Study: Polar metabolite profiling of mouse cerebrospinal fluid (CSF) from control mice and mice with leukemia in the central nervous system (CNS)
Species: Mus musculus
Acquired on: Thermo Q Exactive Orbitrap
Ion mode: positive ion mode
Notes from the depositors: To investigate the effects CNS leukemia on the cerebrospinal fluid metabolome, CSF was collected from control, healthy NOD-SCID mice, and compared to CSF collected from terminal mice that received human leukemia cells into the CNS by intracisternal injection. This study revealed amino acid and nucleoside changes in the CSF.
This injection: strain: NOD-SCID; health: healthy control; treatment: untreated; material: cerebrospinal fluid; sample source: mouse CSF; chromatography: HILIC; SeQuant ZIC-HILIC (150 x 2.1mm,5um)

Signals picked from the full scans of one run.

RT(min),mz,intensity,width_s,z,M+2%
2.41,223.051,7.4e6,19,1,33
2.41,221.099,4.5e6,16,-,-
2.41,221.119,3.6e6,14,-,-
2.41,327.127,3.0e6,26,1,-
2.41,211.069,3.0e6,19,1,-
2.41,221.101,2.9e6,21,-,-
2.41,240.065,2.8e6,14,-,-
2.41,195.076,2.7e6,35,-,-
2.43,240.078,4.7e8,18,1,31
2.43,195.057,2.7e7,18,1,29
2.43,205.041,9.4e6,18,1,33
2.43,325.130,8.7e6,26,-,-
2.43,114.091,5.5e6,13,-,-
2.43,226.098,5.4e6,16,-,-
2.43,151.031,5.0e6,26,1,30
2.46,190.097,6.6e6,14,1,-
2.49,121.076,2.4e7,11,-,-
2.51,167.081,2.6e8,16,1,-
2.51,239.066,4.8e7,34,-,-
2.51,149.071,2.9e7,18,1,-
2.51,341.140,2.9e6,13,-,-
2.54,97.076,5.0e6,10,-,-
2.54,221.092,3.1e6,26,-,-
2.57,251.094,9.9e6,22,1,33
2.57,212.095,5.6e6,139,-,-
2.59,138.091,2.9e6,14,-,-
2.62,240.070,3.1e6,11,-,-
2.65,281.104,1.3e7,19,1,28
2.65,253.190,1.1e7,19,1,-
2.65,125.071,9.1e6,14,1,-
2.65,240.133,3.3e6,21,-,-
2.67,116.016,6.2e6,11,-,-
2.70,122.081,1.4e7,42,-,-
2.70,100.075,2.9e6,21,-,-
2.73,151.096,1.6e7,16,1,-
2.73,95.060,6.3e6,11,-,-
2.73,168.123,3.7e6,18,-,-
2.75,251.102,5.4e6,22,-,-
2.75,259.201,4.0e6,38,1,-
2.78,311.115,1.8e7,26,1,32
2.78,197.092,8.4e6,19,1,-
2.81,169.097,5.6e6,26,1,-
2.81,202.107,3.0e6,22,1,-
2.83,111.055,5.4e6,16,1,-
2.83,187.060,4.0e6,14,1,-
2.86,158.117,3.1e6,22,1,-
2.89,202.180,2.2e7,27,1,-
2.99,155.081,1.4e8,18,1,-
2.99,102.055,2.0e7,11,1,-
2.99,83.060,1.7e7,16,1,-
2.99,137.071,1.2e7,21,1,-
2.99,142.086,3.0e6,21,1,-
3.02,239.175,2.8e7,19,1,-
3.02,166.097,1.8e7,34,1,-
3.02,156.065,9.2e6,51,-,-
3.02,212.055,7.8e6,34,1,-
3.02,227.066,2.9e6,27,1,-
3.05,123.055,2.1e8,13,1,-
3.07,136.039,2.7e6,14,-,-
3.10,134.081,3.9e6,19,1,-
3.13,288.191,2.5e7,22,1,-
3.13,74.096,2.4e7,70,1,-
3.13,153.066,2.1e7,18,1,-
3.13,168.065,6.2e6,19,1,-
3.13,97.076,4.7e6,14,-,-
3.13,154.050,4.3e6,14,1,-
3.13,167.092,4.2e6,14,1,-
3.13,201.087,3.8e6,27,-,-
3.15,141.066,8.8e6,16,1,-
3.23,113.071,1.9e7,6,-,-
3.23,417.020,1.8e7,21,1,9
3.23,122.081,1.3e7,105,-,-
3.23,144.982,1.0e7,22,1,40
3.23,232.081,6.5e6,18,1,-
3.23,199.107,4.0e6,32,-,-
3.23,200.055,3.4e6,18,1,-
3.23,171.112,3.1e6,148,1,-
3.26,313.102,1.3e7,16,1,-
3.26,148.097,3.7e6,30,-,-
3.29,187.071,4.1e6,19,1,11
3.29,130.086,3.2e6,18,1,-
3.31,126.055,3.3e6,46,-,-
3.42,142.050,5.8e6,19,1,-
3.45,216.134,8.7e6,22,1,-
3.45,354.156,3.9e6,10,1,-
3.45,121.076,2.9e6,27,-,-
3.47,127.086,6.5e7,29,1,-
3.47,343.130,2.4e7,13,1,2
3.47,342.133,5.9e6,13,-,-
3.47,217.070,3.2e6,19,1,-
3.50,145.097,2.8e6,6,-,-
3.53,128.070,4.9e6,8,1,-
3.55,185.092,2.8e8,22,1,-
3.55,474.008,3.3e6,21,-,-
3.58,113.071,3.1e8,8,1,-
3.60,128.070,4.8e6,14,1,-
3.60,198.076,4.4e6,21,-,-
3.60,145.097,4.2e6,11,1,-
3.66,113.071,3.3e8,13,1,-
3.66,114.074,1.9e7,21,1,-
